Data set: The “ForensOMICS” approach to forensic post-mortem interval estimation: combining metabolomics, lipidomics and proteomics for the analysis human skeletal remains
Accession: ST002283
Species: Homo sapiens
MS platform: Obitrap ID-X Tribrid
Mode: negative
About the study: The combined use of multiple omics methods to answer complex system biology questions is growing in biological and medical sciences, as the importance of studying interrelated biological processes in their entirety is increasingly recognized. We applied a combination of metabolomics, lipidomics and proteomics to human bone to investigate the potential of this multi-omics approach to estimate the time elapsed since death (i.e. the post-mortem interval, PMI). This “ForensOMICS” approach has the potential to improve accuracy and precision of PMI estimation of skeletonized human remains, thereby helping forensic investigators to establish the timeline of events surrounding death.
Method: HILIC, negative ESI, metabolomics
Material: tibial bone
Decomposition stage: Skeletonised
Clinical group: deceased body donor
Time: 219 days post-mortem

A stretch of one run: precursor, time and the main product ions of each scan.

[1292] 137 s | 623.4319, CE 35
123.071 5
158.975 7
172.024 5
199.078 8
293.212 9
295.227 9
326.191 47
340.037 6
355.834 6
370.065 5
458.010 6
459.941 7
623.432 100

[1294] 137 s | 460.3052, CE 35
82.985 68
105.007 70
115.925 73
124.093 72
160.001 81
178.052 68
265.047 78
267.088 82
289.786 82
313.981 73
451.910 100

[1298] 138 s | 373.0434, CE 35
90.909 44
123.932 46
146.960 55
174.955 50
177.019 100
199.255 38
220.858 47
255.888 46
282.993 68
321.853 43
357.011 72

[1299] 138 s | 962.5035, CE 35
119.866 52
198.154 67
218.927 73
222.172 76
287.058 70
421.811 75
496.452 85
542.194 100
673.098 88
704.015 99
766.897 83
898.484 92

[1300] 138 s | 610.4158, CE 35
248.168 6
337.260 15
355.270 13
509.159 6
564.411 100
570.193 7

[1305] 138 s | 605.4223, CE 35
100.933 54
115.920 45
158.975 68
195.904 15
246.734 13
253.066 13
279.232 25
291.195 53
307.172 88
316.838 15
325.182 100
416.322 15
561.987 18
605.424 89

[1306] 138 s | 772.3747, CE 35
100.933 92
115.920 46
127.946 25
136.856 21
158.975 100
185.118 25
192.848 24
235.299 32
390.256 36
504.999 35

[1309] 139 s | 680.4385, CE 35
96.959 3
117.942 1
121.152 1
217.073 1
359.309 1
399.793 1
469.858 1
551.498 1
635.416 5
680.439 100

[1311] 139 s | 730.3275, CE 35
84.884 27
100.934 100
115.921 45
158.975 73
169.124 30
229.978 32
429.730 29
462.286 61
552.336 65
594.384 78
641.131 34
684.436 78

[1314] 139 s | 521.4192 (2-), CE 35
112.985 23
128.779 6
172.337 7
173.405 72
180.972 8
225.185 15
248.898 18
248.959 16
299.024 9
316.886 14
316.945 12
433.326 8
521.419 100
858.517 11

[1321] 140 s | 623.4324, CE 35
85.100 8
106.133 7
123.888 9
152.972 11
162.075 9
293.210 12
309.187 11
326.191 83
623.434 100

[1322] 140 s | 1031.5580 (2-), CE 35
173.406 100
450.544 17
684.822 16
714.338 22
714.834 21
736.357 18
824.892 15
825.381 15
845.482 25
875.497 39
875.998 42
883.278 18
898.016 25
1506.380 16

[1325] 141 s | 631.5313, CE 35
80.037 12
147.866 14
155.169 13
158.975 12
208.033 12
299.258 100
490.654 14
496.166 13

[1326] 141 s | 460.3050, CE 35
71.947 72
79.954 90
144.917 76
152.159 70
167.150 77
276.986 84
303.866 83
305.870 80
357.332 79
414.307 99
437.115 100
437.148 90

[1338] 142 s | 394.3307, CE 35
69.952 21
130.086 57
243.214 26
330.243 24
339.030 23
394.331 100

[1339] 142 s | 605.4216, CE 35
100.933 40
115.920 22
158.975 43
247.206 15
260.288 11
279.231 15
288.698 11
291.195 34
307.172 73
321.668 10
325.183 100
329.368 11
381.956 10
605.422 84

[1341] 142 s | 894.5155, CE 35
103.928 16
122.849 20
123.882 19
126.007 19
166.871 22
185.972 23
206.139 26
210.071 23
220.023 24
223.884 24
228.828 24
300.372 28
401.178 38
876.504 100

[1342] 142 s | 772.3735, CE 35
100.933 66
115.920 42
129.823 24
133.932 23
140.100 26
142.095 27
153.827 31
158.974 100
180.137 30
244.080 35
321.320 32
329.167 34
452.276 39
463.285 43

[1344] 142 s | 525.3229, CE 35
80.965 33
123.978 11
126.917 10
134.023 8
157.938 9
172.991 8
207.076 8
238.004 9
360.712 10
525.323 100

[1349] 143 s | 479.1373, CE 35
82.867 13
84.020 11
94.922 11
121.895 11
242.057 48
270.052 71
271.060 15
271.875 12
383.757 14
407.183 14
409.685 14
435.349 14
443.162 100
479.136 17

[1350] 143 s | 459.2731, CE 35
85.022 27
100.933 50
115.920 39
186.928 80
232.070 27
254.915 100
267.102 35
275.922 24
279.102 30
322.842 35
322.904 45
339.158 98
399.216 44
459.278 30

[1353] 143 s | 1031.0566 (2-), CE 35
173.403 100
173.412 23
656.902 8
684.324 13
714.337 19
845.487 19
875.497 10
897.512 9
906.234 8
986.039 12
996.363 8
1434.099 9
1918.576 14
1957.847 8

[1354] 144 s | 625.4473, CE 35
100.933 17
111.009 11
126.957 11
144.148 9
161.193 10
221.153 13
287.897 11
293.175 14
293.211 14
326.190 24
414.762 12
447.159 15
522.256 11
625.448 100

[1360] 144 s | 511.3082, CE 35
73.996 9
117.014 8
134.100 9
140.042 9
238.930 15
315.061 11
329.908 9
333.072 59
352.035 8
395.280 10
465.167 31
511.308 100

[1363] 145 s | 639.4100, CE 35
80.947 22
111.909 25
158.974 28
293.211 24
309.188 49
327.198 46
347.187 26
463.272 100
505.319 72
550.428 23
572.802 22
595.368 88

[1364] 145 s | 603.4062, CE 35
90.108 18
101.984 18
155.910 19
193.902 18
243.061 19
259.112 19
306.722 19
319.948 19
323.166 48
325.183 41
344.955 19
382.245 18
428.182 20
603.407 100

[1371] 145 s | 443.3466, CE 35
79.876 34
102.956 100
194.027 33
212.919 32
260.882 46

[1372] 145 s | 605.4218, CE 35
100.933 33
112.984 10
115.920 21
158.975 37
184.091 11
216.217 11
246.238 9
248.959 13
258.293 10
279.231 23
291.195 40
307.173 27
325.183 100
605.424 96

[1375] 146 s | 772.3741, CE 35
100.933 64
115.920 60
124.068 20
158.974 100
222.230 22
275.337 28
295.682 23
299.163 26
462.286 36
594.381 42
637.630 26
680.538 27
726.482 43
749.292 25

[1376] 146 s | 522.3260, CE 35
101.024 41
124.049 42
230.922 42
476.321 100
522.326 50
